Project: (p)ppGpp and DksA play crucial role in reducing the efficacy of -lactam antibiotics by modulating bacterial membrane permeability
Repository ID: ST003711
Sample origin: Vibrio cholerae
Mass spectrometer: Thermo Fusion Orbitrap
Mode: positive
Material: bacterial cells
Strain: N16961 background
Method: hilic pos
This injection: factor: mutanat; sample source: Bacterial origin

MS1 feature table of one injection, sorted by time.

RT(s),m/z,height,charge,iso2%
163,180.038,5.4e3,-,-
165,560.528,1.8e4,-,-
165,91.967,1.2e4,-,-
165,291.999,6.0e3,-,-
167,741.984,2.6e4,-,-
167,415.212,2.0e4,-,-
167,173.092,1.8e4,-,-
167,215.139,1.5e4,-,-
167,158.981,9.6e3,-,-
168,432.238,3.0e4,-,-
168,156.984,2.5e4,-,-
170,588.927,5.9e4,-,-
170,259.129,5.6e4,-,-
170,302.207,4.8e4,-,-
170,164.057,2.6e4,-,-
170,572.990,2.1e4,-,-
170,573.988,1.7e4,-,-
170,456.125,1.5e4,-,-
170,167.091,1.5e4,-,-
170,170.092,1.5e4,-,-
170,152.057,1.4e4,-,-
170,574.987,1.2e4,-,-
170,138.055,5.4e3,-,-
170,167.045,4.9e3,-,-
172,166.072,6.1e4,-,-
172,750.932,5.4e4,-,-
172,205.047,3.8e4,-,-
172,760.917,2.6e4,-,-
172,738.952,2.0e4,-,-
172,175.002,1.9e4,-,-
172,740.949,1.8e4,-,-
172,748.935,1.3e4,-,-
172,742.946,1.1e4,-,-
172,276.069,1.1e4,-,-
172,144.066,1.1e4,-,-
172,762.914,1.1e4,-,-
172,234.134,1.0e4,-,-
172,360.195,7.2e3,-,-
172,115.075,7.0e3,-,-
172,379.909,6.6e3,-,-
173,191.048,5.9e4,-,-
173,189.073,4.9e4,-,-
173,771.861,3.8e4,-,-
173,759.881,2.7e4,-,-
173,188.092,2.5e4,-,-
173,761.878,2.5e4,-,-
173,246.206,2.3e4,-,-
173,757.884,2.1e4,-,-
173,736.955,1.8e4,-,-
173,802.776,1.6e4,-,-
173,763.875,1.4e4,-,-
173,126.066,1.2e4,-,-
173,473.265,1.2e4,-,-
173,755.887,1.1e4,-,-
173,684.203,1.1e4,-,-
173,385.343,9.2e3,-,-
173,734.958,9.1e3,-,-
173,372.275,9.1e3,-,-
173,269.211,6.5e3,-,-
173,116.017,5.3e3,-,-
173,394.347,5.2e3,-,-
173,381.906,5.0e3,-,-
173,298.726,4.7e3,-,-
175,796.785,5.8e4,-,-
175,798.782,5.5e4,-,-
175,794.787,4.8e4,-,-
175,800.779,3.5e4,-,-
175,838.643,2.7e4,-,-
175,288.192,2.7e4,-,-
175,780.811,2.6e4,-,-
175,792.790,2.5e4,-,-
175,781.847,2.3e4,-,-
175,778.814,2.0e4,-,-
175,305.269,1.9e4,-,-
175,415.102,1.6e4,-,-
175,342.239,1.3e4,-,-
175,534.291,1.1e4,-,-
175,790.794,1.0e4,-,-
175,776.817,9.5e3,-,-
175,807.731,9.1e3,-,-
175,215.125,7.7e3,-,-
175,359.984,7.4e3,-,-
175,381.217,7.3e3,-,-
175,322.259,7.2e3,-,-
175,99.081,5.8e3,-,-
175,189.890,5.7e3,-,-
175,151.097,5.5e3,-,-
175,221.138,5.4e3,-,-
175,766.834,5.1e3,-,-
175,764.349,5.0e3,-,-
175,120.966,4.7e3,-,-
175,764.837,4.3e3,-,-
177,815.717,2.9e4,-,-
177,367.238,2.7e4,-,-
177,803.737,2.4e4,-,-
177,840.640,2.4e4,-,-
177,782.808,2.1e4,-,-
177,842.638,1.8e4,-,-
177,223.108,1.8e4,-,-
177,813.720,1.6e4,-,-
177,784.805,1.6e4,-,-
177,82.053,1.2e4,-,-
177,823.705,1.1e4,-,-
177,844.635,9.6e3,-,-
177,783.844,8.9e3,-,-
177,298.115,8.0e3,-,-
177,721.507,5.2e3,-,-
177,205.086,4.9e3,-,-
177,453.168,4.9e3,-,-
177,454.293,4.7e3,-,-
177,218.154,4.6e3,-,-
179,817.714,4.0e4,-,-
179,819.711,3.3e4,-,-
179,332.218,3.1e4,-,-
179,221.170,3.0e4,2,-
179,836.646,2.2e4,-,-
179,820.672,1.7e4,-,-
179,441.332,1.3e4,-,-
179,826.663,1.2e4,-,-
179,834.649,9.5e3,-,-
179,797.746,9.4e3,-,-
179,787.763,7.9e3,-,-
179,256.264,6.6e3,-,-
179,309.247,6.5e3,-,-
179,808.692,5.8e3,-,-
179,372.658,5.2e3,-,-
179,578.317,4.9e3,-,-
179,172.851,4.7e3,-,-
179,690.507,4.6e3,-,-
179,310.311,4.6e3,-,-
181,821.708,2.4e4,-,-
181,801.740,2.3e4,-,-
181,822.669,2.1e4,-,-
181,434.313,2.0e4,-,-
181,799.743,1.9e4,-,-
181,824.667,1.7e4,-,-
181,217.155,1.6e4,-,-
181,414.215,1.5e4,-,-
181,818.675,9.5e3,-,-
181,786.802,8.5e3,-,-
181,811.723,8.5e3,-,-
181,855.579,7.6e3,-,-
181,171.028,7.4e3,-,-
181,825.703,6.7e3,-,-
181,804.698,6.5e3,-,-
181,828.661,6.4e3,-,-
181,116.071,6.1e3,-,-
181,804.773,5.9e3,-,-
181,72.081,5.8e3,-,-
181,427.378,5.5e3,-,-
181,222.796,5.4e3,-,-
181,403.255,5.1e3,-,-
182,607.949,5.9e4,1,46
182,566.922,5.8e4,1,79
182,143.118,3.4e4,-,-
182,564.928,3.3e4,-,-
182,587.945,3.2e4,-,-
182,95.024,2.1e4,-,-
182,529.890,2.0e4,-,-
182,127.073,1.8e4,-,-
182,582.939,1.6e4,-,-
182,805.734,1.5e4,-,-
182,602.944,1.4e4,-,-
182,115.123,9.1e3,-,-
182,155.054,6.5e3,-,-
182,388.342,6.5e3,-,-
182,340.746,4.9e3,-,-
184,859.573,1.7e4,-,-
184,452.322,7.6e3,-,-
184,200.023,4.9e3,-,-
186,113.048,3.7e4,-,-
186,170.104,1.4e4,-,-
186,318.202,1.1e4,-,-
186,521.667,5.3e3,-,-
186,620.441,4.9e3,-,-
186,948.245,4.5e3,-,-
186,297.872,4.5e3,-,-
188,134.033,5.1e4,-,-
188,387.151,4.5e4,1,-
188,224.091,3.9e4,-,-
188,298.090,3.7e4,-,-
188,334.161,3.5e4,-,-
188,352.020,1.8e4,-,-
188,245.076,1.8e4,-,-
188,111.055,1.2e4,-,-
188,899.434,8.4e3,-,-
188,186.076,8.4e3,-,-
188,112.036,7.4e3,-,-
188,829.622,7.1e3,-,-
188,112.062,6.8e3,-,-
188,112.065,6.2e3,-,-
188,336.046,5.4e3,-,-
189,261.050,1.1e4,-,-
189,202.154,8.9e3,-,-
189,175.090,7.3e3,-,-
189,282.279,6.5e3,-,-
189,165.113,5.7e3,-,-
189,461.243,5.6e3,-,-
189,373.802,5.5e3,-,-
189,357.827,5.4e3,-,-
189,355.830,4.6e3,-,-
189,338.342,4.6e3,-,-
189,891.449,4.3e3,-,-
191,976.127,5.0e3,-,-
191,269.211,4.6e3,-,-
191,128.071,4.6e3,-,-
193,187.962,9.9e3,-,-
193,903.429,9.5e3,-,-
193,505.693,7.0e3,-,-
193,507.690,5.9e3,-,-
193,358.137,5.8e3,-,-
193,456.603,5.2e3,-,-
195,439.330,3.3e4,-,-
195,102.091,3.3e4,-,-
195,158.154,2.2e4,-,-
195,841.602,1.3e4,-,-
195,296.210,8.1e3,-,-
195,172.153,5.9e3,-,-
195,189.890,5.1e3,-,-
195,113.057,4.9e3,-,-
195,497.598,4.5e3,-,-
197,203.177,2.5e4,-,-
197,202.215,1.6e4,-,-
197,346.222,1.4e4,-,-
197,162.058,1.2e4,-,-
197,359.229,1.1e4,-,-
197,328.223,1.1e4,-,-
197,318.191,9.1e3,-,-
197,202.946,7.7e3,-,-
197,266.753,5.9e3,-,-
197,913.340,4.4e3,-,-
198,818.360,1.0e4,1,-
198,260.186,1.0e4,-,-
198,392.218,9.1e3,-,-
198,910.381,6.5e3,-,-
198,850.551,5.7e3,-,-
198,263.249,5.0e3,-,-
200,203.081,8.4e3,-,-
200,825.628,7.6e3,-,-
200,202.147,7.1e3,-,-
200,876.508,6.9e3,-,-
200,905.426,6.8e3,-,-
200,806.695,6.8e3,-,-
200,334.176,4.7e3,-,-
200,446.591,4.5e3,-,-
202,584.933,4.4e4,-,-
202,380.131,3.0e4,-,-
202,258.074,2.5e4,-,-
202,861.570,1.7e4,-,-
202,228.232,1.3e4,-,-
202,242.139,1.2e4,-,-
202,878.505,9.6e3,-,-
202,369.962,6.8e3,-,-
202,184.133,6.8e3,-,-
202,852.548,5.0e3,-,-
202,686.201,4.7e3,-,-
202,399.251,4.6e3,-,-
202,911.342,4.3e3,-,-
204,862.531,1.1e4,-,-
204,242.100,9.9e3,-,-
204,296.030,9.8e3,-,-
204,81.053,8.9e3,-,-
204,846.557,6.8e3,-,-
204,226.082,6.8e3,-,-
204,839.604,6.5e3,-,-
204,611.185,5.8e3,-,-
204,389.240,5.3e3,-,-
204,311.921,5.2e3,-,-
204,394.347,5.1e3,-,-
204,931.310,4.9e3,-,-
204,81.045,4.8e3,-,-
204,215.845,4.3e3,-,-
204,444.405,4.2e3,-,-
205,570.917,5.4e4,-,-
205,588.927,4.2e4,-,-
205,231.170,2.2e4,-,-
205,849.590,9.5e3,-,-
205,886.494,8.6e3,-,-
205,870.519,7.3e3,-,-
205,604.772,6.8e3,-,-
205,890.413,6.3e3,-,-
205,922.361,5.3e3,-,-
205,236.915,4.5e3,-,-
207,305.028,9.7e3,-,-
207,564.338,9.2e3,-,-
207,860.534,7.6e3,-,-
207,138.043,7.2e3,-,-
207,927.316,6.8e3,-,-
207,865.564,6.7e3,-,-
207,456.907,4.6e3,-,-
207,682.487,4.3e3,-,-
209,233.150,1.5e4,-,-
209,365.003,8.6e3,-,-
209,869.483,7.1e3,-,-
209,454.909,5.8e3,-,-
209,300.806,5.6e3,-,-
209,606.769,5.1e3,-,-
209,303.597,4.9e3,-,-
209,364.187,4.7e3,-,-
209,101.096,4.6e3,-,-
209,590.795,4.5e3,-,-
211,267.072,1.7e4,-,-
211,259.173,1.2e4,-,-
211,237.988,1.2e4,-,-
211,382.974,1.0e4,-,-
212,291.070,4.9e4,1,-
212,530.839,1.2e4,-,-
212,889.452,9.1e3,-,-
212,413.217,8.5e3,-,-
212,512.868,6.7e3,-,-
212,759.222,6.4e3,-,-
212,172.851,6.2e3,-,-
212,892.410,6.0e3,-,-
212,602.775,6.0e3,-,-
212,224.078,5.6e3,-,-
212,588.798,4.7e3,-,-
212,511.575,4.5e3,-,-
214,380.977,2.0e4,-,-
214,418.933,1.6e4,-,-
214,327.141,1.5e4,-,-
214,575.125,1.4e4,-,-
214,345.000,1.1e4,-,-
214,514.865,1.0e4,-,-
214,334.303,9.5e3,-,-
214,285.083,8.9e3,-,-
214,528.842,6.9e3,-,-
214,323.039,6.4e3,-,-
214,314.146,6.0e3,-,-
214,98.060,5.1e3,-,-
214,491.268,4.4e3,-,-
214,367.000,4.2e3,-,-
216,537.168,1.1e4,-,-
216,308.041,8.9e3,-,-
216,420.930,8.5e3,-,-
216,678.704,6.8e3,-,-
216,685.204,6.1e3,-,-
216,532.836,5.8e3,-,-
216,516.862,5.6e3,-,-
216,407.996,5.6e3,-,-
216,445.951,5.5e3,-,-
216,216.159,4.9e3,-,-
216,502.265,4.9e3,-,-
216,269.211,4.4e3,-,-
216,192.175,4.4e3,-,-
216,399.260,4.3e3,-,-
218,251.205,6.7e3,-,-
218,664.727,5.4e3,-,-
218,273.167,4.4e3,-,-
220,314.092,6.3e4,-,-
220,430.244,1.1e4,-,-
220,241.705,1.0e4,-,-
220,497.598,5.8e3,-,-
221,308.243,3.2e4,-,-
221,458.093,2.2e4,-,-
221,420.138,2.0e4,-,-
221,446.261,5.3e3,-,-
221,538.163,4.6e3,-,-
223,490.265,1.8e4,-,-
223,480.281,9.8e3,-,-
223,304.187,9.3e3,-,-
223,302.131,5.2e3,-,-
225,168.052,2.8e4,-,-
225,211.995,2.0e4,-,-
225,315.095,8.3e3,-,-
225,203.086,7.4e3,-,-
225,471.767,7.3e3,-,-
225,274.176,5.1e3,-,-
227,241.204,2.7e4,-,-
227,184.047,1.3e4,-,-
227,487.740,7.5e3,-,-
227,247.971,5.6e3,-,-
227,200.184,4.4e3,-,-
228,227.968,5.4e4,-,-
228,153.054,3.3e4,-,-
228,183.063,3.3e4,-,-
228,413.808,2.3e4,-,-
228,385.343,1.6e4,-,-
228,182.078,1.5e4,-,-
228,547.696,1.0e4,-,-
228,153.041,8.8e3,-,-
228,550.070,6.4e3,-,-
228,531.722,5.6e3,-,-
228,263.945,5.3e3,-,-
228,635.606,5.2e3,-,-
228,711.535,4.9e3,-,-
228,235.190,4.9e3,-,-
228,529.725,4.9e3,-,-
230,303.106,5.6e4,1,-
230,411.810,1.9e4,-,-
230,325.088,1.8e4,-,-
230,210.062,1.4e4,-,-
230,545.699,1.0e4,-,-
230,229.967,8.1e3,-,-
230,399.831,7.2e3,-,-
230,118.123,7.1e3,-,-
230,140.057,6.2e3,-,-
230,695.562,4.8e3,-,-
230,291.775,4.4e3,-,-
232,341.062,5.8e4,1,11
232,210.110,2.1e4,-,-
